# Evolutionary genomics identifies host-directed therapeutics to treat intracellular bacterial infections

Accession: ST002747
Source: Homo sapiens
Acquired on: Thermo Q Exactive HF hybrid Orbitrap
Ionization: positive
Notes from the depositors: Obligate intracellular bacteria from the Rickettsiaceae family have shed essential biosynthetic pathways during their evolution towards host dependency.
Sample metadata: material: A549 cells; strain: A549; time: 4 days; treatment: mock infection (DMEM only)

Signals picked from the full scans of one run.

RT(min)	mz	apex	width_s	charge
5.37	1510.157	8.0e6	6	1
5.37	1432.112	5.6e6	4	1
5.37	1482.087	5.0e6	3	-
5.37	1565.168	2.0e6	2	-
5.37	1470.092	1.9e6	2	-
5.38	1556.167	6.0e6	6	-
5.38	1559.130	3.2e6	6	-
5.38	718.920	3.0e6	4	-
5.38	728.522	3.0e6	5	-
5.38	740.556	1.8e6	5	-
5.38	702.587	1.4e6	2	-
5.39	1527.156	9.9e6	13	-
5.39	301.794	7.7e6	5	-
5.39	822.600	7.1e6	9	1
5.39	1416.078	5.8e6	3	1
5.39	717.468	2.7e6	3	-
5.39	1560.153	2.5e6	2	-
5.39	1490.156	1.1e7	4	1
5.39	773.631	1.5e6	3	-
5.40	1484.137	1.2e7	4	1
5.40	1460.142	8.8e6	5	1
5.40	718.514	3.3e6	4	-
5.40	1493.111	3.1e6	5	-
5.40	718.938	3.0e6	6	-
5.40	718.243	2.5e6	2	-
5.40	524.504	2.1e6	4	-
5.41	704.558	7.5e6	5	-
5.41	802.559	2.3e6	10	-
5.41	1588.085	1.8e6	2	-
5.41	1535.131	1.8e6	3	-
5.41	806.605	2.3e6	8	-
5.41	655.566	2.2e6	11	-
5.41	1561.169	2.1e6	3	-
5.41	506.493	1.5e6	3	-
5.42	1536.174	9.7e6	4	1
5.42	1540.172	7.0e6	5	1
5.42	749.579	3.2e6	4	-
5.42	911.562	1.5e6	3	-
5.42	226.898	1.5e6	5	-
5.43	1578.183	5.6e6	9	1
5.43	768.972	2.2e6	3	-
5.43	841.579	1.3e6	4	-
5.43	932.622	1.1e7	9	1
5.43	693.526	3.0e6	9	-
5.43	226.647	2.6e6	6	-
5.43	757.593	2.3e6	11	-
5.43	976.683	2.1e6	4	-
5.44	1562.185	5.4e6	4	1
5.44	226.654	2.5e6	6	-
5.44	915.596	1.9e6	12	-
5.45	577.518	2.4e6	4	-
5.46	226.904	1.5e6	5	-
5.46	1560.135	1.0e6	3	-
5.46	692.523	7.1e6	8	-
5.46	520.509	1.8e6	8	-
5.47	754.574	9.3e6	5	1
5.47	717.466	4.5e6	3	-
5.47	752.550	3.0e6	4	-
5.47	934.631	2.9e6	7	-
5.47	804.590	2.0e6	2	-
5.47	1567.186	2.0e6	4	-
5.47	990.700	2.0e6	4	1
5.47	632.559	1.9e6	2	-
5.47	664.528	1.3e6	4	-
5.48	718.225	6.4e6	5	1
5.48	1539.192	5.7e6	6	-
5.48	719.673	5.6e6	3	1
5.48	718.908	3.6e6	4	-
5.48	718.881	2.0e6	4	-
5.49	1492.160	3.7e6	3	-
5.49	719.921	2.6e6	4	-
5.49	724.019	1.5e6	3	-
5.50	1517.171	3.6e6	5	-
5.50	718.945	3.0e6	4	-
5.50	1425.143	2.7e6	2	-
5.50	740.557	2.2e6	3	-
5.50	1449.163	2.0e6	2	1
5.50	848.619	1.5e6	6	-
5.50	1392.080	4.9e6	3	1
5.50	1419.094	1.9e6	3	-
5.50	723.986	1.8e6	5	-
5.50	894.606	1.8e6	4	-
5.50	711.567	1.8e6	3	-
5.51	1564.085	1.7e6	4	-
5.52	1516.174	5.2e6	5	-
5.52	777.560	3.0e6	4	-
5.52	780.589	9.2e6	4	1
5.52	1398.033	7.7e6	2	1
5.52	704.522	7.3e6	5	1
5.52	1555.186	6.3e6	7	-
5.52	1568.166	4.9e6	4	1
5.52	1496.116	3.1e6	2	1
5.52	825.647	2.5e6	3	-
5.52	1492.102	2.2e6	3	1
5.52	1559.127	1.2e6	3	-
5.53	1489.177	9.2e6	5	-
5.53	818.606	7.9e6	6	-
5.53	840.575	6.1e6	5	1
5.53	1466.064	4.0e6	4	1
5.53	1522.128	2.3e6	2	-
5.53	1466.172	2.3e6	2	-
5.53	1440.047	2.2e6	3	-
5.53	364.261	2.0e6	4	-
5.53	744.957	1.7e6	3	-
5.53	502.292	1.5e6	4	-
5.54	583.508	8.6e6	4	1
5.54	815.564	6.8e6	5	1
5.54	793.556	3.1e6	12	-
5.54	361.273	2.8e6	5	-
5.54	1538.080	2.6e6	3	1
5.54	1534.116	8.1e6	4	1
5.54	1408.074	3.3e6	3	1
5.54	725.631	3.1e6	3	-
5.55	819.610	4.4e6	5	-
5.55	484.282	3.1e6	5	-
5.55	1477.101	2.7e6	4	-
5.55	1425.045	2.4e6	4	-
5.55	724.880	2.0e6	4	-
5.56	735.697	5.6e6	3	1
5.57	1474.063	1.0e7	3	1
5.57	1537.131	1.7e6	3	-
5.57	734.927	4.8e6	4	1
5.57	1500.081	2.8e6	4	-
5.57	718.540	2.4e6	4	-
5.57	1561.141	2.3e6	4	-
5.57	733.458	1.9e6	3	-
5.58	865.581	3.1e6	5	-
5.58	835.689	2.4e6	4	-
5.58	609.523	2.0e6	2	-
5.59	754.539	9.7e6	5	1
5.59	730.538	6.4e6	4	1
5.59	701.532	6.1e6	6	-
5.59	1533.177	3.2e6	7	-
5.59	844.622	2.5e6	5	-
5.59	729.040	1.9e6	3	-
5.59	606.555	1.6e6	3	-
5.59	1570.179	1.2e7	4	1
5.59	920.621	9.8e6	3	1
5.59	806.604	2.7e6	4	-
5.59	1501.082	2.4e6	3	-
5.60	782.605	6.7e6	5	1
5.60	1466.151	2.6e6	4	-
5.60	903.594	2.5e6	2	-
5.61	731.578	5.3e6	4	-
5.61	1434.089	5.1e6	5	1
5.61	1502.127	4.7e6	2	-
5.61	782.567	3.3e6	10	-
5.61	762.845	2.0e6	5	-
5.61	1490.142	3.6e6	3	-
5.62	847.689	2.8e6	8	-
5.62	1467.156	2.8e6	4	-
5.63	380.033	4.1e6	5	2
5.63	380.299	2.7e6	4	-
5.63	761.777	9.7e6	6	1
5.63	759.378	7.6e6	6	1
5.63	766.476	5.0e6	5	-
5.63	754.760	4.8e6	7	-
5.63	861.706	3.6e6	7	-
5.63	380.284	3.5e6	6	-
5.63	380.048	3.0e6	6	-
5.63	755.749	2.5e6	6	-
5.63	1520.939	2.2e6	3	-
5.64	761.988	4.0e6	3	-
5.64	763.636	1.8e6	3	-
5.65	761.653	6.9e6	6	-
5.66	761.767	6.2e6	4	-
5.66	1525.179	5.6e6	4	-
5.66	760.918	3.9e6	5	-
5.66	754.722	2.3e6	6	1
5.66	1580.104	2.1e6	3	-
5.66	380.548	2.0e6	3	-
5.68	1460.106	6.8e6	4	1
5.68	760.255	3.7e6	7	-
5.69	1492.163	2.9e6	8	1
5.69	386.538	2.0e6	4	-
5.69	828.574	1.3e6	4	-
5.69	1576.150	1.1e7	7	-
5.69	745.558	1.9e6	4	-
5.69	386.789	1.9e6	3	-
5.70	605.550	5.5e6	16	-
5.70	1580.195	3.7e6	3	-
5.71	1487.124	7.4e6	9	1
5.71	846.637	6.0e6	6	1
5.71	787.849	4.5e6	6	-
5.71	1547.062	2.3e6	4	-
5.72	785.331	4.9e6	6	-
5.72	792.800	3.6e6	2	-
5.72	780.474	3.2e6	3	-
5.72	786.941	2.0e6	5	-
5.72	393.042	1.6e6	3	-
5.72	1577.152	1.1e7	7	1
5.72	1498.120	4.2e6	3	1
5.72	788.860	3.8e6	6	-
5.72	734.599	3.4e6	11	-
5.73	787.002	8.6e6	6	1
5.73	1518.185	6.7e6	5	1
5.73	804.575	5.1e6	5	1
5.73	888.724	1.9e6	4	-
5.74	1528.132	1.1e7	5	1
5.74	730.575	6.0e6	4	1
